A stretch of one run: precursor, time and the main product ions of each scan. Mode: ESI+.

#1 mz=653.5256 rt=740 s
strong (>30%): 337.1024
medium (5-30%): 338.1056 369.2391 651.5577 653.5319
weak (<5%): 339.1078 370.2404

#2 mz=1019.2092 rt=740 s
strong (>30%): 233.1734 244.1619 1016.2296 1016.7252 1017.2344 1019.2006
medium (5-30%): 115.0690 157.1181 175.1269 215.1449 291.2178 349.2547 389.2492 563.3778 679.4641 911.6347 1015.2260 1015.7388

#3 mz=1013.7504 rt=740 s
strong (>30%): 99.0775 117.0870 175.1306 226.9478 233.1709 235.1563 244.1579 251.1298 273.1824 291.2175 505.3576 563.3870 795.5431 1013.7422
medium (5-30%): 115.0703 186.1188 389.2726 619.4119

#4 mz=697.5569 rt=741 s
strong (>30%): 697.5563
medium (5-30%): 255.2288 256.2359 695.5190 695.5699
weak (<5%): 173.1399 205.1233 207.0991 261.0991 280.2542 295.1907 383.2113 385.2311 387.2464 413.2949 560.5034 561.4946 694.5928

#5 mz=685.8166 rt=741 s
strong (>30%): 99.0762 115.0717 117.0864 157.1171 175.1331 186.1191 233.1725 244.1638 273.1821 331.2048 389.2500 409.2654 447.2890 505.3326 563.3780 621.4161 679.4584 683.5338

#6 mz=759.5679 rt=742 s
strong (>30%): 115.0714 117.0871 157.1188 175.1287 233.1715 234.1771 244.1630 273.1848 291.2149 389.2498 409.2672 447.2915 505.3362 563.3683 621.4164 679.4600 737.4995 757.5698

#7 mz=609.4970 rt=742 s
strong (>30%): 609.5042
medium (5-30%): 119.0473 145.0999 162.9883 189.1133 191.1280 191.1741 226.9538 267.1529 284.2683 299.0562 299.1567 309.2709 327.1858 329.2114 409.3963 607.4786 607.5308

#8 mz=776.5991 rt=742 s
strong (>30%): 255.2251 776.6053
medium (5-30%): 99.0415 115.0771 149.1250 151.1079 226.9495 283.2545 297.2619 323.2961 339.7398 345.1991 425.3730 706.6271 706.6699 707.6339 708.6357 774.5930

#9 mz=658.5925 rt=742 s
strong (>30%): 309.2769 343.2244 655.5409
medium (5-30%): 249.1039 310.2789 311.2935 317.1777 344.2286 345.2409 361.2331 371.2553 372.2652 373.2317 397.3776 525.3589 654.5425 655.4745 656.5308

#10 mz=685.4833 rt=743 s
strong (>30%): 117.0864 157.1183 175.1324 186.1202 215.1412 233.1728 291.2106 389.2502 409.2652 438.2923 447.2948 505.3333 525.3464 563.3716 621.4160 622.4226 679.4589 683.5251

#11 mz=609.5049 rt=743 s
strong (>30%): 609.4999
medium (5-30%): 149.0287 157.0969 160.1264 199.1322 226.9485 239.1027 267.1544 285.0054 299.1577 311.1962 325.2139 329.2003 333.2462 337.1112 418.9960 607.3949 607.5180

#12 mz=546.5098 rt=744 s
strong (>30%): 283.2610
medium (5-30%): 105.0667 165.0870 209.1083 228.2037 262.2550 284.2675 285.2737 337.1021 338.1183
weak (<5%): 95.0660 181.0815 231.1153 312.2917 335.1934 337.2043 427.4272

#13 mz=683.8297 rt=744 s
strong (>30%): 117.0868 157.1198 175.1311 186.1212 215.1421 233.1731 273.1866 291.2146 365.1342 366.1373 389.2520 409.2688 447.2910 505.3307 563.3778 621.4124 679.4606 681.5531

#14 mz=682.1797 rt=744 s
strong (>30%): 337.1033 365.1342 366.1371
medium (5-30%): 115.0711 117.0871 157.1198 175.1302 233.1718 273.1831 291.2126 338.1080 389.2526 438.2830 447.2954 505.3354 563.3801 621.4200 679.4596

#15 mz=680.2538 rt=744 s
strong (>30%): 337.1031 365.1339
medium (5-30%): 117.0878 338.1064 366.1387 367.1358 447.2852 505.3316 563.3826
weak (<5%): 101.0935 115.0702 157.1187 175.1274 233.1726 291.2112 389.2506 425.3067

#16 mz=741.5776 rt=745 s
strong (>30%): 741.5820
medium (5-30%): 189.1642 195.1382 217.1561 255.2374 256.2302 283.2652 308.2704 309.2824 397.3924 416.3371 447.2870 455.2775 563.3709 687.4713 737.6152 738.6461 739.5893

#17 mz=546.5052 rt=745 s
strong (>30%): 283.2601
medium (5-30%): 97.0964 127.0709 193.1208 228.2010 284.2622 337.1013
weak (<5%): 104.0035 105.0647 134.9639 163.1138 195.2069 285.2706 338.0972 543.3675

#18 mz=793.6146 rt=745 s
strong (>30%): 283.2620 311.2911 793.6185
medium (5-30%): 154.0856 233.1694 269.2461 277.2109 283.3345 284.2629 307.2586 312.2985 328.2300 355.3091 429.2988 511.2962 790.5717 790.6864 791.6082

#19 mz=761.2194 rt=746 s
strong (>30%): 117.0880 157.1190 175.1292 215.1581 233.1719 291.2126 389.2557 447.2964 467.3058 505.3344 563.3751 621.4244 679.4618 737.5103 759.5778
medium (5-30%): 115.0721 273.1810 349.2591

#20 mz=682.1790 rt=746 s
strong (>30%): 337.1031 365.1339
medium (5-30%): 117.0866 157.1163 175.1285 186.1202 233.1712 273.1875 291.2155 338.1055 366.1352 389.2462 447.2920 467.3044 505.3337 563.3752 621.4193 679.4621

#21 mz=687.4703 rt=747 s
strong (>30%): 117.0859 175.1293 186.1220 215.1403 233.1726 244.1633 273.1846 409.2652 438.2832 447.2895 467.3096 496.3319 505.3324 563.3730 621.4159 679.4594 687.4732
medium (5-30%): 389.2504

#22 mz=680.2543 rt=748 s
strong (>30%): 337.1022 365.1347
medium (5-30%): 117.0862 157.1203 175.1283 233.1730 338.1022 366.1394 389.2458 395.2519 447.2881 505.3341 563.3746 621.4214
weak (<5%): 115.0706 367.1432 483.3454 564.3794

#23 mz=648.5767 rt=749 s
strong (>30%): 255.2292 337.1028
medium (5-30%): 256.2323 283.2604 338.1075

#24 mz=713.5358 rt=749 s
strong (>30%): 401.2274 713.5352
medium (5-30%): 153.0854 182.1229 203.0207 217.1165 277.0480 309.2722 311.2868 346.1958 366.1401 375.2100 402.2314 427.2820 619.4096 687.4579 688.4735 711.5544

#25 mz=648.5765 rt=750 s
strong (>30%): 255.2290 337.1033
medium (5-30%): 256.2327 283.2606 338.1051

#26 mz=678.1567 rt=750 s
strong (>30%): 337.1024 365.1344
medium (5-30%): 117.0860 175.1319 233.1713 338.1056 366.1382 663.4515
weak (<5%): 367.1416 607.3862 675.5149

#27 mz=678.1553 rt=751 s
strong (>30%): 337.1026 365.1340
medium (5-30%): 175.1285 233.1724 338.1083 366.1388 607.3898 663.4547 664.4524
weak (<5%): 117.0868 291.2170 447.2955 563.3793 621.4160 675.5115

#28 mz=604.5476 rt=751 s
strong (>30%): 255.2283
medium (5-30%): 178.1214 256.2368 261.1060 283.2593 319.1806 337.1063 365.1348 366.1396
weak (<5%): 157.1040 175.0348 188.9640 205.1132 284.2672 291.1851 309.2755 391.2771 539.4515

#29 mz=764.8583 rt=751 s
strong (>30%): 117.0867 157.1176 175.1288 233.1736 313.1899 389.2458 409.2645 447.2865 467.3103 496.3340 505.3388 525.3439 554.3716 561.3663 563.3771 679.4656 737.5071 764.8618

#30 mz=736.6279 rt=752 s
strong (>30%): 255.2293
medium (5-30%): 121.1031 185.1229 226.9512 231.1703 256.2336 261.1775 280.1602 283.2625 297.2834 309.2827 417.3224 451.2805 455.3089 479.3374 481.3707 733.5658 734.6085

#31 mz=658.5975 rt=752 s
strong (>30%): 309.2781 317.1698 655.5312
medium (5-30%): 95.0783 269.2427 283.2556 310.2826 311.2867 343.1754 343.2175 344.2209 348.2172 361.2318 362.2390 401.2664 551.3382 613.9169 656.5375

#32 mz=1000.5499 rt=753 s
strong (>30%): 337.1020
medium (5-30%): 338.1072 685.4313 686.4368

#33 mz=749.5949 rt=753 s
strong (>30%): 749.5899
medium (5-30%): 133.0948 167.0842 167.1017 186.1303 191.1808 195.1296 262.2477 283.2567 284.2679 289.2058 311.2968 327.2201 351.2143 469.2981 547.3926 747.5421 747.5916

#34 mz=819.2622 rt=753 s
strong (>30%): 654.5977 685.4312 817.6029
medium (5-30%): 115.0694 117.0852 157.1150 175.1234 233.1762 273.1851 398.7746 507.3400 636.5938 637.6024 655.5995 815.6014 816.5933 816.6852 817.6388

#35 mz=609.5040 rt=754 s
strong (>30%): 609.5026
medium (5-30%): 327.1931 607.5217
weak (<5%): 95.0807 107.0799 135.0887 189.1564 226.9407 255.2253 256.2290 300.1581 328.2274 337.0469 337.0979 553.4130 563.3688 607.4332 607.8586

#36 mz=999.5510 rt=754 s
strong (>30%): 337.1020
medium (5-30%): 338.1039 685.4282
weak (<5%): 339.1079 686.4349

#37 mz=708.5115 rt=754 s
strong (>30%): 365.1346 551.3260 607.3854
medium (5-30%): 207.1318 267.1497 366.1346 495.2684 552.3206 608.3944 609.3978 663.4565 664.4520 686.8036 687.1226 705.5649 706.5587
weak (<5%): 337.0971 665.4552

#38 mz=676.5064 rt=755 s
strong (>30%): 337.1035 365.1336 607.3892 663.4502
medium (5-30%): 175.1283 233.1733 291.2107 338.1096 366.1353 551.3300 563.3828 664.4565 673.5392 674.5388
weak (<5%): 117.0870 226.9507 389.2531 447.2930

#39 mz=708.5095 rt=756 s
strong (>30%): 365.1327 551.3315 607.3887 663.4504
medium (5-30%): 366.1437 495.2602 552.3260 553.3388 608.3951 609.4086 664.4529 686.8057 687.1351 687.4763 705.5575 706.5617
weak (<5%): 267.1553 666.4610

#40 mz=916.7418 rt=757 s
strong (>30%): 309.2773
medium (5-30%): 172.1010 217.1944 251.1245 255.1423 280.1633 310.2829 329.3744 373.2642 388.2556 525.3508 567.6044 574.4565 865.5486 913.6815 914.6622 914.7184 916.7415

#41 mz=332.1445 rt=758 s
strong (>30%): 105.0276 149.0558
medium (5-30%): 106.0335 114.0497 150.0624 151.0591
weak (<5%): 91.0503 227.1245

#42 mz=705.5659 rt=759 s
strong (>30%): 365.1340
medium (5-30%): 226.9496 366.1431 619.4062 663.4540 664.4649 687.1352 702.5342 705.5557
weak (<5%): 291.2130 373.3136 607.4030 685.4352 685.4968

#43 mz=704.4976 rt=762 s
strong (>30%): 365.1326
medium (5-30%): 117.0861 157.1202 166.1268 226.9456 227.1707 233.1719 307.2583 308.2692 366.1390 445.2843 496.3145 505.3356 663.4631 701.5318 701.6201 702.5651
weak (<5%): 322.2045

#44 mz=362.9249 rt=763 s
strong (>30%): 105.0308 163.0730
medium (5-30%): 77.0299 90.9682 106.0362 164.0734 226.9474 235.0735 243.0983 268.2940 321.1528 361.1793

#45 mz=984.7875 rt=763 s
strong (>30%): 283.2618 984.7941
medium (5-30%): 113.1280 117.0881 177.1058 197.1157 203.1786 226.9504 474.3547 509.3340 523.3378 583.3831 645.4927 752.5103 981.7026 981.7509 982.6137 982.7236

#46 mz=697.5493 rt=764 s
strong (>30%): 307.2608 695.5671 697.5533
medium (5-30%): 115.0711 183.1009 255.2335 309.2779 384.6975 385.2468 386.2302 387.2467 414.3017 415.2848 467.3051 563.3973 680.6451 694.5291 694.5957

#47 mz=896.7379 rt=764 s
strong (>30%): 283.2622
medium (5-30%): 117.0869 124.0828 149.1286 158.9570 233.1759 237.1574 284.2657 338.1104 341.2076 365.1361 417.3439 557.3882 696.5670 838.6300 893.6855 894.7007 896.7399

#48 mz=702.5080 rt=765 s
strong (>30%): 307.2600 308.2646 365.1310
medium (5-30%): 115.0708 117.0881 175.1278 187.1143 269.2455 270.1434 325.2109 335.2844 362.9304 445.2733 503.3244 505.3300 677.4413 699.5425 700.5691

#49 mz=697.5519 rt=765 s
strong (>30%): 307.2627 385.2285 695.5753 697.5497
medium (5-30%): 109.0604 117.0910 173.1277 256.2260 283.0264 309.2693 311.2712 354.8962 387.2483 411.2856 619.3994 624.5057 693.5974 694.5694

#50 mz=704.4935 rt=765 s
strong (>30%): 365.1335
medium (5-30%): 99.0770 175.1279 186.1198 207.1353 226.9542 233.1749 253.1901 283.2578 307.2599 308.2640 309.2664 366.1381 503.3170 663.4498 679.4517 686.8149 701.5351

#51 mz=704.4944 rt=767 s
strong (>30%): 365.1346
medium (5-30%): 117.0869 175.1317 226.9475 283.2557 307.2623 366.1413 438.2849 445.2757 447.2839 505.3350 619.4058 621.4234 679.4524 701.4763 701.5249 702.5417
weak (<5%): 308.2664

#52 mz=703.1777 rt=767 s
strong (>30%): 117.0878 175.1289 291.2091 307.2620 365.1326 447.2957
medium (5-30%): 226.9494 233.1713 242.1851 283.2619 308.2629 503.3167 619.4009 622.4202 679.4626 700.5641 700.5981 701.5762

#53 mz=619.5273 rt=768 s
strong (>30%): 619.5229
medium (5-30%): 93.0740 131.0820 275.1592 303.1905 304.2097 309.2760 311.2921 312.2924 617.5161
weak (<5%): 156.0377 211.0958 269.2448 270.2454 286.1810 305.1935 306.2012 617.4623

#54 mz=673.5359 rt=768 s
strong (>30%): 361.2335 387.2473 671.5224 673.5381
medium (5-30%): 175.1405 222.1503 233.1633 277.1685 281.2440 283.2599 309.2820 311.2948 333.1996 359.2200 362.2352 602.4189 670.4932 671.4654

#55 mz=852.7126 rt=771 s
strong (>30%): 283.2611 337.0995 852.7076
medium (5-30%): 189.1595 221.1314 227.1315 284.2577 335.1902 339.0062 413.3767 539.4379 540.4520 565.4193 835.6752 848.6448 849.6927 850.6093 850.6860

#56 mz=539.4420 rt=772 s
strong (>30%): 227.1370 539.4423
medium (5-30%): 120.0845 123.1182 147.1090 158.9605 228.1473 282.2782 283.2834 303.1694 353.1935 401.2726
weak (<5%): 107.0793 133.0666 179.1275 243.2205 337.0976 536.8953

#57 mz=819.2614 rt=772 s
strong (>30%): 175.1277 233.1709 654.6024 655.6091
medium (5-30%): 157.1174 166.1257 197.1082 273.1909 302.2037 554.3580 622.4095 636.5908 637.5952 656.6027 795.5345 815.6774 817.6146 817.6646

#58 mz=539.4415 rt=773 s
strong (>30%): 227.1385 539.4366
medium (5-30%): 93.0630 282.2784 337.0865 367.1129
weak (<5%): 89.0525 145.1061 158.9573 218.9193 226.9470 228.1419 246.1467 261.1060 338.1046 378.3694

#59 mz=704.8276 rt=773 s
strong (>30%): 365.1326
medium (5-30%): 115.0693 117.0859 157.1202 175.1297 214.1342 233.1720 361.2418 366.1390 389.2449 438.2896 447.2901 505.3300 563.3673 621.4197 679.4620 701.5646 702.5637

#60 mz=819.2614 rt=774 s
strong (>30%): 175.1319 654.6027 655.6062
medium (5-30%): 115.0688 157.1190 224.1622 226.9494 233.1727 234.1734 423.3588 447.2935 563.3751 621.4247 636.5825 637.5985 679.4777 816.6584 817.6953

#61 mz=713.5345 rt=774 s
strong (>30%): 401.2326 711.5693 713.5303
medium (5-30%): 79.0471 161.1287 233.0246 235.0927 279.1450 319.1796 342.2254 387.2485 395.2844 403.2389 432.3524 531.3305 648.5527 710.5489 711.4655

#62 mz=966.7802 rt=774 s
strong (>30%): 309.2750 966.7840
medium (5-30%): 89.0419 179.0761 262.1927 279.2067 310.2795 327.1969 337.1052 346.2740 353.3310 389.2361 547.4305 567.4830 635.4337 705.8456 963.7064 964.7415

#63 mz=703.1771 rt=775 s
strong (>30%): 117.0868 233.1701 311.2924 365.1328 389.2495 447.2924 679.4529 701.5290
medium (5-30%): 115.0717 133.0812 157.1174 175.1263 291.2131 307.2651 380.2385 409.2626 563.3784 621.4187

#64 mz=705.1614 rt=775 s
strong (>30%): 365.1316
medium (5-30%): 115.0709 117.0857 175.1281 186.1208 233.1719 269.2445 291.2130 361.2335 366.1358 408.2533 447.2881 448.2959 467.3048 505.3305 563.3740 621.4271 679.4531

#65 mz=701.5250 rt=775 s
strong (>30%): 115.0711 157.1179 175.1291 233.1687 307.2587 447.2882 505.3331
medium (5-30%): 117.0872 186.1177 273.1822 291.2144 389.2483 467.3056 563.3750 621.4179 679.4542 699.5667 701.5327

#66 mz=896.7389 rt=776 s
strong (>30%): 283.2594 896.7300
medium (5-30%): 117.0846 284.2634 893.6399
weak (<5%): 177.1027 183.2092 283.1733 467.3163 893.7055 894.6497 894.6952 894.7690

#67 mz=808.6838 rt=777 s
strong (>30%): 283.2603 808.6830
medium (5-30%): 108.0799 113.1276 179.1045 201.1617 205.1216 242.1298 271.2580 284.2672 285.2625 528.3474 539.4543 740.6012 783.5208 805.6083 806.6145 806.6561

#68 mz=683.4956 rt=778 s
strong (>30%): 365.1344 366.1405
medium (5-30%): 175.1283 233.1719 302.2031 337.1063 338.1066 367.1393 389.2486 408.7686 409.7697 447.2895 505.3329 663.4567 679.4599 680.4705 680.5906 681.5405

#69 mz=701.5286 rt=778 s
strong (>30%): 115.0720 117.0864 157.1190 175.1288 233.1726 291.2123 307.2609 447.2910 505.3253 525.8453 563.3785 679.4578 699.5490
medium (5-30%): 215.1468 251.1801 367.2691 389.2525 621.4221

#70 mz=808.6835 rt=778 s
strong (>30%): 283.2598
medium (5-30%): 151.1073 167.1013 233.1675 284.2637 549.4310 643.4816 805.6176 806.6033
weak (<5%): 97.0584 118.0907 150.0992 226.9493 239.1672 310.2756 413.3684 522.3419 806.4069

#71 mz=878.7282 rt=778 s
strong (>30%): 309.2790 878.7242
medium (5-30%): 163.0718 166.1221 207.1059 237.1071 310.2837 311.2936 413.3643 425.2985 429.2744 496.3346 514.8608 563.3871 612.9180 853.5814 875.6785 876.6396

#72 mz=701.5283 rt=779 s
strong (>30%): 115.0717 117.0869 157.1189 175.1297 186.1220 233.1726 291.2148 307.2598 389.2499 447.2899 467.3055 505.3380 621.4187 679.4568
medium (5-30%): 159.1351 308.2625 438.2936 503.3171

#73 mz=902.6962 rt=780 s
strong (>30%): 838.6349 899.7094 902.6926
medium (5-30%): 87.0386 99.0777 159.1185 279.2131 295.2148 331.2332 337.0995 367.2947 387.2216 423.3508 456.3170 833.5150 898.7607 900.6780 900.7190

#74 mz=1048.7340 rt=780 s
strong (>30%): 1045.2504 1045.7502 1046.2565 1048.7332
medium (5-30%): 117.0869 235.1556 244.1618 273.1852 419.2914 445.2906 447.2967 447.3469 465.3312 485.3314 601.4037 621.4207 1044.7490 1046.7616

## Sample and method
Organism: Homo sapiens
Acquired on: maXis
Study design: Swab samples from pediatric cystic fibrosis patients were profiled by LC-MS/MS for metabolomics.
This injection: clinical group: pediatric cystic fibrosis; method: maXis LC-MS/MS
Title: Pediatric CF samples
